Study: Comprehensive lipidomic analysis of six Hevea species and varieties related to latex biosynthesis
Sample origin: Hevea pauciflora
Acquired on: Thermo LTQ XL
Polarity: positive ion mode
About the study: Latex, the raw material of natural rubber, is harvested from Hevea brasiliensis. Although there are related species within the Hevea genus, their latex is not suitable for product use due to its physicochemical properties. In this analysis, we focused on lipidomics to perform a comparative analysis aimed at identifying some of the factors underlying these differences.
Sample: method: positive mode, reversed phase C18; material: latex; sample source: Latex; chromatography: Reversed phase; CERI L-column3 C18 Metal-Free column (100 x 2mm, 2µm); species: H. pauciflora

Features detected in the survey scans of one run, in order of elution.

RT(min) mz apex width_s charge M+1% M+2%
15.64 203.9 1.3e3 27 - - -
15.69 519.4 9.2e3 10 - - -
15.69 596.2 2.9e3 11 - - -
15.81 791.3 5.3e3 20 - - -
15.81 401.1 3.8e3 140 - - -
15.81 221.1 3.4e3 44 - - -
15.81 283.2 3.1e3 20 - - -
15.88 696.4 7.5e3 14 - - -
15.88 341.1 6.0e3 27 - - -
15.95 641.6 2.5e3 20 - - -
15.98 487.3 2.8e3 25 - - -
15.99 790.4 4.7e3 132 - - -
15.99 990.7 3.5e3 9 - - -
15.99 209.1 3.2e3 52 - - -
16.02 697.2 9.2e3 162 - - -
16.08 415.0 6.1e3 126 - - -
16.08 1247.7 4.6e3 15 - - -
16.13 737.2 3.8e3 256 - - -
16.13 596.2 2.4e3 24 - - -
16.18 341.1 7.5e3 27 - - -
16.18 907.6 5.2e3 27 1 61 -
16.18 445.1 4.5e3 27 - - -
16.21 884.3 3.8e3 30 - - -
16.21 870.7 3.0e3 8 - - -
16.21 597.3 2.0e3 20 - - -
16.24 810.6 8.3e3 35 - - -
16.24 841.5 6.9e3 15 1 61 -
16.24 742.5 6.8e3 10 1 53 -
16.24 427.2 4.6e3 13 - - -
16.24 337.3 3.1e3 12 - - -
16.25 886.5 7.7e3 10 1 77 -
16.25 858.5 6.3e3 12 - - -
16.25 707.4 6.1e3 18 - - -
16.25 764.5 5.9e3 8 - - -
16.25 439.3 3.4e3 7 - - -
16.25 297.1 2.4e3 36 - - -
16.29 708.4 5.0e3 10 - - -
16.29 807.2 4.6e3 77 - - -
16.29 752.6 2.6e3 9 - - -
16.29 504.1 1.9e3 27 - - -
16.32 816.5 4.8e3 15 - - -
16.32 573.3 3.5e3 9 - - -
16.32 331.2 2.9e3 64 - - -
16.35 534.5 8.6e3 15 - - -
16.35 714.6 8.0e3 18 1 38 -
16.35 752.5 4.8e3 15 - - -
16.35 224.2 1.5e3 27 - - -
16.38 808.2 2.6e3 59 - - -
16.38 231.2 2.3e3 30 - - -
16.43 815.5 8.9e3 27 - - -
16.43 429.1 6.7e3 208 - - -
16.43 751.6 4.6e3 26 - - -
16.43 745.3 4.1e3 85 - - -
16.43 838.6 4.0e3 18 - - -
16.48 413.3 2.2e3 30 - - -
16.69 516.4 7.9e3 24 - - -
16.69 532.4 3.8e3 89 - - -
16.83 600.5 4.0e3 33 - - -
16.89 719.5 5.3e3 20 1 40 -
16.89 741.5 2.4e3 25 - - -
16.96 662.5 7.1e3 16 1 53 -
16.96 368.4 4.4e3 29 - - -
16.96 681.4 2.6e3 36 - - -
17.10 569.3 4.7e3 17 - - -
17.10 658.5 3.1e3 16 - - -
17.10 430.1 2.7e3 78 - - -
17.17 817.5 8.9e3 25 1 45 -
17.17 786.6 6.7e3 21 - - -
17.17 909.6 6.5e3 25 - - -
17.17 331.2 2.1e3 35 - - -
17.24 445.1 5.5e3 135 - - -
17.24 299.1 5.4e3 116 - - -
17.37 219.2 3.0e3 104 - - -
17.44 341.1 6.0e3 71 - - -
17.56 960.7 6.7e3 22 - - -
17.56 497.2 5.3e3 106 1 39 -
17.68 221.1 3.4e3 88 - - -
17.68 808.2 3.2e3 78 - - -
17.75 209.1 3.3e3 121 - - -
17.75 313.3 2.0e3 35 - - -
17.81 721.5 8.0e3 22 - - -
17.81 716.5 5.7e3 22 - - -
17.95 299.1 6.3e3 61 - - -
17.95 401.1 3.7e3 70 - - -
17.95 281.1 3.7e3 132 - - -
17.95 1004.3 2.3e3 36 - - -
17.98 359.0 5.0e3 201 - - -
17.98 281.1 4.8e3 37 - - -
17.98 430.1 2.3e3 24 - - -
18.05 341.1 5.8e3 45 - - -
18.08 1465.8 4.4e3 14 - - -
18.08 485.4 4.3e3 17 - - -
18.08 487.3 2.9e3 43 - - -
18.08 225.0 2.4e3 84 - - -
18.15 203.1 2.1e3 17 - - -
18.22 911.6 7.6e3 26 1 53 -
18.22 607.4 5.9e3 14 - - -
18.22 998.3 4.1e3 12 - - -
18.22 349.2 3.0e3 41 - - -
18.27 923.6 2.7e3 14 - - -
18.32 883.3 5.8e3 159 - - -
18.32 503.1 5.5e3 161 - - -
18.32 219.2 3.5e3 67 - - -
18.39 1028.6 6.9e3 13 1 76 -
18.39 849.5 4.7e3 13 1 58 -
18.39 1260.6 2.3e3 56 - - -
18.46 814.6 8.9e3 26 1 42 -
18.46 1213.7 8.7e3 14 1 56 -
18.46 819.6 8.2e3 19 1 57 -
18.46 1000.6 5.6e3 16 1 97 -
18.46 778.6 5.2e3 11 - - -
18.46 983.5 4.7e3 11 - - -
18.46 209.1 2.9e3 38 - - -
18.51 842.6 3.9e3 16 - - -
18.54 1467.8 6.3e3 30 - - -
18.59 341.1 6.6e3 63 - - -
18.59 291.2 6.1e3 21 - - -
18.66 1258.6 6.4e3 211 - - -
18.66 519.2 5.0e3 54 - - -
18.66 577.5 4.2e3 27 - - -
18.66 639.2 3.9e3 246 - - -
18.66 327.3 3.6e3 79 - - -
18.72 1235.8 8.2e3 16 1 116 -
18.72 1195.5 7.4e3 16 - - -
18.72 223.1 5.4e3 71 - - -
18.72 1146.6 3.8e3 65 - - -
18.91 745.5 6.3e3 26 - - -
19.03 604.5 7.2e3 30 - - -
19.03 913.7 3.5e3 19 - - -
19.03 299.0 3.5e3 33 - - -
19.09 590.5 6.9e3 19 - - -
19.09 808.6 4.1e3 16 - - -
19.09 1305.8 3.0e3 20 - - -
19.16 667.5 8.5e3 12 - - -
19.16 751.4 7.2e3 15 - - -
19.16 729.4 6.1e3 23 - - -
19.16 281.1 4.4e3 82 - - -
19.16 1073.3 3.5e3 15 - - -
19.16 297.1 3.2e3 64 - - -
19.23 355.1 9.4e3 219 - - -
19.23 445.1 4.7e3 62 - - -
19.23 737.2 4.2e3 154 - - -
19.23 763.4 3.2e3 69 - - -
19.23 349.2 2.5e3 23 - - -
19.23 793.2 2.3e3 28 - - -
19.28 209.1 3.2e3 41 - - -
19.34 836.3 1.7e3 14 - - -
19.41 401.1 5.4e3 22 - - -
19.41 813.2 4.4e3 40 - - -
19.41 299.1 4.0e3 21 - - -
19.44 383.3 6.5e3 14 - - -
19.44 519.2 5.3e3 21 - - -
19.44 883.3 4.9e3 37 - - -
19.44 1003.3 4.8e3 124 - - -
19.44 513.5 4.6e3 10 - - -
19.44 595.5 3.0e3 10 - - -
19.44 487.3 2.2e3 40 - - -
19.49 1259.6 5.6e3 35 1 69 -
19.49 808.2 4.4e3 47 - - -
19.51 792.2 8.5e3 136 - - -
19.51 613.5 5.0e3 9 - - -
19.51 790.4 4.6e3 40 - - -
19.51 927.2 2.4e3 14 - - -
19.51 998.7 2.3e3 18 - - -
19.52 231.1 1.8e3 28 - - -
19.53 331.2 3.2e3 122 - - -
19.57 691.5 4.8e3 14 - - -
19.57 993.6 2.1e3 12 - - -
19.75 663.1 9.4e3 15 - - -
19.75 1146.6 9.0e3 19 - - -
19.75 762.4 8.2e3 298 - - -
19.75 745.3 8.1e3 78 - - -
19.75 663.0 8.0e3 15 - - -
19.82 663.1 8.3e3 15 - - -
19.82 698.2 6.1e3 126 - - -
19.82 249.1 6.0e3 21 - - -
19.82 537.5 5.0e3 48 - - -
19.89 341.1 6.5e3 133 - - -
20.23 429.1 8.6e3 60 - - -
20.23 669.6 7.0e3 33 - - -
20.23 728.6 4.1e3 65 - - -
20.30 790.3 3.5e3 37 - - -
20.36 798.6 8.9e3 16 - - -
20.36 705.5 6.8e3 33 - - -
20.36 219.2 3.6e3 29 - - -
20.36 1004.3 3.4e3 49 - - -
20.36 504.1 2.5e3 37 - - -
20.43 836.3 2.5e3 92 - - -
20.50 717.6 7.4e3 29 - - -
20.50 610.5 7.3e3 12 - - -
20.57 221.1 2.9e3 29 - - -
20.71 415.0 6.1e3 202 - - -
20.71 1011.5 5.6e3 73 - - -
20.71 646.6 5.5e3 15 - - -
20.71 619.5 4.4e3 19 - - -
20.77 598.6 6.8e3 15 - - -
20.77 623.5 6.0e3 19 - - -
20.77 714.6 4.5e3 28 - - -
20.77 327.2 3.5e3 80 - - -
20.77 824.7 3.5e3 19 - - -
20.84 371.1 7.5e3 117 - - -
20.84 684.6 6.3e3 36 - - -
20.84 719.5 4.2e3 40 1 60 -
20.84 209.1 3.7e3 92 - - -
20.84 219.2 3.7e3 24 - - -
20.89 565.6 8.7e3 15 - - -
20.89 1221.3 6.5e3 24 - - -
20.89 203.1 2.9e3 32 - - -
20.89 746.3 2.0e3 32 - - -
20.96 834.6 9.3e3 23 1 58 -
20.96 790.4 5.6e3 47 - - -
21.03 1260.6 2.6e3 28 - - -
21.10 596.2 2.8e3 125 - - -
21.16 742.6 5.1e3 63 - - -
21.23 355.1 9.2e3 206 - - -
21.23 770.6 5.8e3 48 - - -
21.23 221.1 3.4e3 97 - - -
21.28 503.1 6.2e3 28 - - -
21.28 1011.5 6.0e3 64 - - -
21.28 519.2 5.5e3 149 - - -
21.28 814.2 2.7e3 48 - - -
21.28 597.3 2.5e3 35 - - -
21.28 1303.2 2.5e3 55 - - -
21.35 784.7 9.1e3 24 1 69 -
21.35 807.2 8.3e3 179 - - -
21.35 483.3 4.1e3 16 - - -
21.35 993.4 2.4e3 32 - - -
21.42 756.6 7.5e3 32 - - -
21.42 761.6 6.4e3 29 - - -
21.42 591.5 4.5e3 24 - - -
21.42 721.6 2.7e3 29 - - -
21.49 313.3 6.4e3 20 - - -
21.49 790.4 5.6e3 66 - - -
21.49 712.6 2.7e3 25 - - -
21.56 664.6 6.9e3 25 - - -
21.56 223.1 5.8e3 137 - - -
21.56 249.1 3.3e3 61 - - -
21.62 1296.4 5.4e3 32 - - -
21.62 225.0 3.5e3 90 - - -
21.69 1295.4 3.3e3 16 - - -
21.76 698.6 8.7e3 21 1 39 -
21.76 349.2 3.6e3 182 - - -
21.76 209.1 3.3e3 29 - - -
21.76 746.3 3.2e3 25 - - -
21.83 1260.6 2.9e3 41 - - -
21.97 341.3 6.0e3 16 - - -
21.97 813.2 4.5e3 113 - - -
22.04 217.2 4.5e3 16 - - -
22.04 355.3 3.6e3 104 - - -
22.04 829.2 3.3e3 24 - - -
22.04 565.5 2.4e3 41 - - -
22.04 413.3 2.3e3 85 - - -
22.10 219.2 4.4e3 130 - - -
22.17 755.6 7.8e3 20 - - -
22.17 708.6 6.7e3 12 - - -
22.17 910.7 6.2e3 16 - - -
22.24 883.7 8.6e3 16 - - -
22.24 341.1 7.0e3 86 - - -
22.24 415.1 4.2e3 190 - - -
22.24 832.3 4.1e3 24 - - -
22.24 833.2 4.1e3 29 - - -
22.24 427.1 3.0e3 77 - - -
22.24 430.1 2.8e3 74 - - -
22.31 1370.4 4.1e3 29 - - -
22.31 798.7 3.8e3 29 - - -
22.38 359.0 5.8e3 86 - - -
22.38 299.1 5.7e3 149 - - -
22.38 790.4 4.9e3 45 - - -
22.38 398.4 3.4e3 25 - - -
22.44 1079.3 4.6e3 69 - - -
22.51 784.7 9.4e3 20 - - -
22.51 813.7 7.0e3 20 - - -
22.51 532.4 5.1e3 110 - - -
22.51 906.7 4.0e3 16 - - -
22.51 763.4 2.7e3 121 - - -
22.58 825.6 9.1e3 24 - - -
22.58 740.6 8.3e3 24 - - -
22.58 1011.5 7.5e3 65 - - -
22.58 579.5 7.1e3 32 - - -
22.58 837.7 6.2e3 16 - - -
22.58 619.5 3.7e3 24 - - -
22.58 203.1 2.8e3 106 - - -
22.65 395.4 7.4e3 28 - - -
22.65 791.5 7.0e3 28 - - -
22.65 676.6 4.6e3 32 - - -
22.65 989.7 4.4e3 24 - - -
22.65 789.2 4.3e3 134 - - -
22.71 790.6 7.0e3 24 - - -
22.71 813.2 6.5e3 69 - - -
22.71 639.2 3.6e3 106 - - -
22.78 745.3 5.4e3 145 1 56 -
22.78 209.1 4.1e3 57 - - -
22.85 671.6 6.3e3 16 - - -
22.85 737.2 4.6e3 77 - - -
22.85 297.1 3.0e3 161 - - -
22.92 808.2 7.8e3 149 - - -
22.92 814.2 4.4e3 24 - - -
22.92 327.3 4.1e3 53 - - -
22.98 709.5 3.8e3 90 - - -
23.05 281.1 5.2e3 90 - - -
23.05 487.3 4.3e3 69 - - -
23.12 519.2 5.0e3 45 - - -
23.19 989.7 6.6e3 16 - - -
23.19 927.2 4.6e3 86 - - -
23.26 852.6 6.5e3 20 - - -
23.26 223.1 5.8e3 24 - - -
23.39 790.4 9.3e3 27 - - -
23.39 220.9 8.4e3 35 - - -
23.64 223.1 6.2e3 48 - - -
23.71 927.8 9.2e3 16 - - -
23.71 983.6 5.2e3 16 - - -
23.77 341.1 7.1e3 16 - - -
23.83 503.1 5.2e3 113 - - -
23.90 1203.8 5.5e3 24 - - -
23.97 1039.8 8.2e3 16 - - -
23.97 745.3 6.6e3 117 - - -
24.04 721.6 7.7e3 12 - - -
24.04 371.1 7.6e3 40 - - -
24.04 249.1 3.2e3 33 - - -
24.10 341.1 7.4e3 45 - - -
24.10 297.1 3.5e3 28 - - -
24.17 767.3 3.8e3 45 - - -
24.17 349.2 3.6e3 37 - - -
24.24 988.8 8.0e3 16 - - -
24.24 867.7 7.8e3 28 - - -
24.24 1079.3 6.5e3 37 - - -
24.24 1024.8 5.9e3 24 - - -
24.24 814.2 3.0e3 24 - - -
24.31 281.1 5.7e3 53 - - -
24.31 1009.8 3.4e3 20 - - -
24.38 762.3 5.6e3 64 - - -
24.38 519.2 5.4e3 65 - - -
24.45 666.6 9.1e3 16 - - -
24.45 1097.8 6.8e3 16 - - -
24.45 638.6 5.8e3 32 - - -
24.45 928.3 5.1e3 78 - - -
24.51 933.7 9.1e3 24 - - -
24.51 966.7 8.9e3 20 - - -
24.51 985.6 7.8e3 16 - - -
24.51 687.2 4.6e3 81 - - -
24.58 503.1 6.0e3 114 - - -
24.58 808.7 5.9e3 37 - - -
24.58 812.7 5.0e3 37 - - -
24.58 790.3 5.0e3 90 - - -
24.65 1254.9 5.7e3 20 - - -
24.65 427.2 3.4e3 41 - - -
24.65 217.2 2.9e3 41 - - -
24.71 467.4 8.2e3 20 - - -
24.71 939.9 6.5e3 16 - - -
24.71 746.4 2.7e3 49 - - -
24.78 1017.8 7.0e3 21 - - -
24.78 596.2 3.0e3 69 - - -
24.85 1036.8 9.4e3 16 - - -
24.85 498.3 5.5e3 33 - - -
24.85 1035.8 4.9e3 41 - - -
24.92 1367.4 5.7e3 20 - - -
24.92 1031.6 3.3e3 49 - - -
24.92 213.1 1.8e3 20 - - -
24.99 902.8 7.8e3 16 - - -
24.99 429.1 7.8e3 174 - - -
24.99 879.7 7.6e3 16 - - -
24.99 281.1 5.0e3 78 - - -
24.99 519.2 4.5e3 53 - - -
24.99 814.2 2.8e3 25 - - -
25.06 1242.4 7.3e3 12 - - -
25.06 908.7 2.9e3 20 - - -
25.12 1100.8 4.8e3 29 - - -
25.12 836.3 2.9e3 29 - - -
25.19 1260.6 4.2e3 61 - - -
25.26 639.2 4.5e3 86 - - -
25.26 763.4 3.9e3 86 - - -
25.33 597.3 3.6e3 82 - - -
25.40 698.2 5.9e3 146 - - -
25.40 1041.8 5.2e3 20 - - -
25.46 779.7 8.2e3 12 - - -
25.46 892.7 7.6e3 45 - - -
25.46 355.1 7.4e3 33 - - -
25.46 593.5 7.2e3 16 - - -
25.46 920.8 6.0e3 20 - - -
25.46 809.2 5.0e3 94 - - -
25.46 445.1 4.9e3 109 - - -
25.46 975.3 3.4e3 57 - - -
25.60 355.1 9.4e3 178 - - -
25.60 1060.8 6.5e3 33 - - -
25.74 1106.9 8.1e3 20 - - -
25.74 1037.8 4.9e3 29 - - -
25.74 249.1 4.0e3 37 - - -
25.80 836.7 7.3e3 33 - - -
25.87 870.8 8.4e3 16 - - -
25.87 778.7 6.0e3 24 - - -
25.94 445.1 5.8e3 29 - - -
25.94 1260.0 5.3e3 33 - - -
26.01 1262.9 8.3e3 24 - - -
26.01 1110.9 7.7e3 24 - - -
26.07 766.7 8.0e3 32 - - -
26.07 299.1 6.9e3 20 - - -
26.07 758.7 6.3e3 24 - - -
26.07 794.7 6.3e3 28 - - -
26.07 685.6 5.4e3 24 - - -
26.07 281.1 5.2e3 16 - - -
